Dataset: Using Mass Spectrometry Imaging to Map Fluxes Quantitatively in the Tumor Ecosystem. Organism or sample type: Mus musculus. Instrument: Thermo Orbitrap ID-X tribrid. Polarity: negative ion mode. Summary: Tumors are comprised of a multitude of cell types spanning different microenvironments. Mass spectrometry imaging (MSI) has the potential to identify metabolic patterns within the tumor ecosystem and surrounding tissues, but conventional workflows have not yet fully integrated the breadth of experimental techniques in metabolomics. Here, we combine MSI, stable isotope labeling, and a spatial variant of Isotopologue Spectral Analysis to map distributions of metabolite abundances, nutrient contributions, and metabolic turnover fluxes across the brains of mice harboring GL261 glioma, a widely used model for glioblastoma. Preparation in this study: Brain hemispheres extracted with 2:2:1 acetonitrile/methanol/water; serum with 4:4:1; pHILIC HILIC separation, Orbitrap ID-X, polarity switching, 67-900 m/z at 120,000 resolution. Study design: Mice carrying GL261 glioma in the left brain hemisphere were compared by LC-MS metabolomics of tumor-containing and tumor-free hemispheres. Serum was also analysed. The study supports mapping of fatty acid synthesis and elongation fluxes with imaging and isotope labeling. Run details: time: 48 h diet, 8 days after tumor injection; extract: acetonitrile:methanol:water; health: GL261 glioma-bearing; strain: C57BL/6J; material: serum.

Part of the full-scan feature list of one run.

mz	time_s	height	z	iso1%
234.925	694	1.8e5	1	1
78.959	696	7.0e5	-	-
78.959	703	7.0e5	-	-
94.981	703	2.7e5	-	-
112.986	705	2.4e5	-	-
156.947	708	1.8e6	-	-
78.959	708	7.1e5	-	-
89.025	708	3.8e5	-	-
94.981	708	2.6e5	-	-
91.022	708	2.5e5	-	-
173.105	710	3.2e5	-	-
92.035	712	1.8e5	-	-
78.959	714	6.8e5	-	-
89.025	714	3.8e5	-	-
112.986	719	2.4e5	-	-
78.959	721	7.0e5	-	-
156.947	723	2.0e6	-	-
78.959	725	7.0e5	-	-
96.960	725	2.2e5	-	-
91.023	728	2.4e5	-	-
78.959	732	6.8e5	-	-
96.960	734	2.1e5	-	-
526.886	734	1.7e5	-	-
89.025	737	4.0e5	-	-
112.986	737	2.5e5	-	-
234.925	737	1.7e5	-	-
94.981	739	2.7e5	-	-
78.959	743	6.6e5	-	-
91.022	743	2.4e5	-	-
78.959	750	7.0e5	-	-
112.986	754	2.7e5	1	1
94.981	754	2.6e5	-	-
94.981	761	2.7e5	-	-
91.022	763	2.7e5	-	-
156.947	766	1.8e6	-	-
89.025	766	4.3e5	-	-
78.959	768	6.8e5	-	-
94.981	770	2.7e5	-	-
91.022	770	2.7e5	-	-
92.035	770	1.8e5	-	-
94.981	775	2.7e5	-	-
91.022	775	2.6e5	-	-
78.959	777	6.6e5	-	-
156.947	781	1.8e6	-	-
78.959	781	6.3e5	-	-
112.986	781	2.7e5	-	-
91.022	781	2.6e5	-	-
162.983	781	1.8e5	-	-
234.924	781	1.5e5	-	-
78.959	788	6.5e5	-	-
91.022	790	2.6e5	-	-
94.981	790	2.6e5	-	-
78.959	793	6.5e5	-	-
156.947	795	1.9e6	1	0
78.959	802	6.6e5	-	-
89.025	802	3.9e5	-	-
156.947	804	1.8e6	-	-
91.022	806	2.7e5	1	1
112.986	806	2.5e5	-	-
92.035	806	1.7e5	-	-
89.025	813	3.9e5	-	-
94.981	813	2.6e5	-	-
92.035	813	1.6e5	-	-
196.939	817	6.3e5	1	0
144.976	817	2.6e5	-	-
91.022	817	2.4e5	-	-
258.914	822	2.8e5	-	-
100.986	828	1.3e6	1	0
122.968	828	1.1e6	1	0
164.979	828	3.3e5	1	1
228.933	830	5.5e6	1	1
400.869	830	5.4e6	1	3
334.898	830	4.9e6	1	1
294.905	830	3.8e6	1	1
268.925	830	3.6e6	1	1
347.887	830	2.5e6	1	2
367.884	830	2.0e6	1	2
440.862	830	1.5e6	1	2
506.834	830	1.2e6	1	3
612.798	830	8.8e5	1	4
824.727	830	4.5e5	1	7
546.826	830	3.4e5	1	5
484.852	830	3.4e5	1	3
204.971	830	2.0e5	1	2
314.901	830	1.9e5	1	3
310.936	830	1.5e5	1	3
188.940	832	3.1e6	1	0
272.923	832	6.6e5	-	-
184.969	832	5.1e5	1	1
202.953	832	4.2e5	-	-
162.961	834	3.9e6	1	0
166.958	834	2.0e6	1	0
144.976	834	1.8e6	1	0
100.986	834	1.5e6	1	0
122.968	834	1.2e6	1	0
94.981	840	1.9e5	-	-
174.957	843	1.0e6	-	-
244.907	843	2.2e5	-	-
310.879	843	1.6e5	-	-
89.025	845	3.7e5	-	-
204.914	845	2.2e5	-	-
91.022	845	2.1e5	-	-
112.986	845	1.7e5	-	-
182.932	847	1.9e5	-	-
116.960	849	4.9e5	-	-
78.959	849	4.5e5	-	-
112.986	852	1.9e5	-	-
116.960	854	5.2e5	-	-
160.950	854	4.1e5	1	1
212.913	854	3.6e5	-	-
94.981	854	2.8e5	1	2
91.022	854	2.6e5	-	-
78.959	863	5.5e5	-	-
92.035	863	1.5e5	-	-
156.947	868	1.5e6	-	-
78.959	868	5.9e5	-	-
89.025	868	4.1e5	-	-
94.981	868	2.6e5	-	-
112.986	868	2.1e5	-	-
92.035	870	1.6e5	-	-
174.957	872	2.2e6	-	-
216.926	872	1.9e5	-	-
78.959	874	5.6e5	-	-
112.986	877	2.1e5	-	-
92.035	879	1.5e5	-	-
78.959	886	5.8e5	-	-
89.025	886	4.0e5	-	-
91.022	886	2.8e5	-	-
78.959	890	5.7e5	-	-
91.022	890	2.9e5	-	-
94.981	890	2.6e5	-	-
112.986	897	2.1e5	-	-
92.035	899	1.5e5	-	-
78.959	902	5.8e5	-	-
89.025	902	4.0e5	-	-
156.947	904	1.6e6	-	-
78.959	904	5.7e5	-	-
91.022	904	2.8e5	-	-
78.959	911	5.8e5	-	-
112.986	918	2.2e5	1	1
156.947	922	1.5e6	-	-
94.981	922	2.4e5	-	-
78.959	924	5.8e5	-	-
91.022	924	2.9e5	-	-
78.959	929	5.9e5	-	-
94.981	933	2.4e5	-	-
112.986	933	2.2e5	-	-
78.959	936	5.5e5	-	-
350.922	936	4.3e5	-	-
78.959	942	5.5e5	-	-
89.025	942	4.0e5	-	-
94.981	945	2.6e5	-	-
78.959	947	5.3e5	-	-
